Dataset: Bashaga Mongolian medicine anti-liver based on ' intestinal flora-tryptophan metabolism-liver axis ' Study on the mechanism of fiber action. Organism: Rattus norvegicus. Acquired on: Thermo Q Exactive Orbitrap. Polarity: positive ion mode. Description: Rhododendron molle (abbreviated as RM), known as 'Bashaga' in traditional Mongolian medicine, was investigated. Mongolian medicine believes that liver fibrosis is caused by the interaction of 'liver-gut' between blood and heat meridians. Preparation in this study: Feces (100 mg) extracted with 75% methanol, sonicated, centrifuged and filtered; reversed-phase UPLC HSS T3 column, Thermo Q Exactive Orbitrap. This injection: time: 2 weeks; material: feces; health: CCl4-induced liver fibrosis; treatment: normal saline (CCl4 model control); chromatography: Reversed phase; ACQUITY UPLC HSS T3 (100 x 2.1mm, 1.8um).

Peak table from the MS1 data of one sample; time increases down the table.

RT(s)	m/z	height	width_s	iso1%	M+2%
398	393.2614	4.3e5	13	-	-
398	148.1334	4.0e5	13	-	-
398	427.2082	2.9e5	11	-	-
398	325.2377	1.7e5	7	-	-
398	261.2214	1.6e5	15	-	-
398	102.1283	1.4e5	22	-	-
398	535.3017	9.6e4	15	-	-
398	162.1127	9.6e4	17	-	-
400	457.3679	1.8e6	13	31	-
400	400.3425	8.3e5	9	-	-
400	259.0665	6.3e5	9	-	-
400	112.5201	3.8e5	30	-	-
400	300.3263	3.7e5	11	-	-
400	455.3156	3.3e5	13	45	-
400	182.0180	1.2e5	65	-	-
400	101.5093	9.5e4	70	-	-
402	439.3574	1.5e6	13	33	-
402	415.1881	7.0e5	20	-	-
402	482.3246	5.4e5	9	-	-
402	591.3350	4.9e5	11	28	-
402	437.1705	3.4e5	7	-	-
402	544.3406	2.8e5	15	-	-
402	431.3157	2.7e5	15	-	-
402	573.3176	2.6e5	35	42	-
402	309.2060	2.6e5	20	-	-
402	337.2370	2.0e5	13	-	-
402	131.9744	1.5e5	43	-	-
404	316.3210	1.4e6	9	26	-
404	170.0965	8.2e5	11	-	-
404	421.3467	4.6e5	15	32	-
404	656.3490	3.5e5	11	-	-
404	323.1280	2.0e5	11	-	-
404	569.3520	1.4e5	11	-	-
404	233.1537	1.1e5	9	-	-
404	399.2125	1.0e5	20	-	-
407	423.3258	1.9e6	13	22	-
407	411.3584	8.5e5	9	-	-
407	459.3471	8.2e5	9	30	-
407	582.3425	7.8e5	9	38	-
407	177.1639	7.0e5	9	-	-
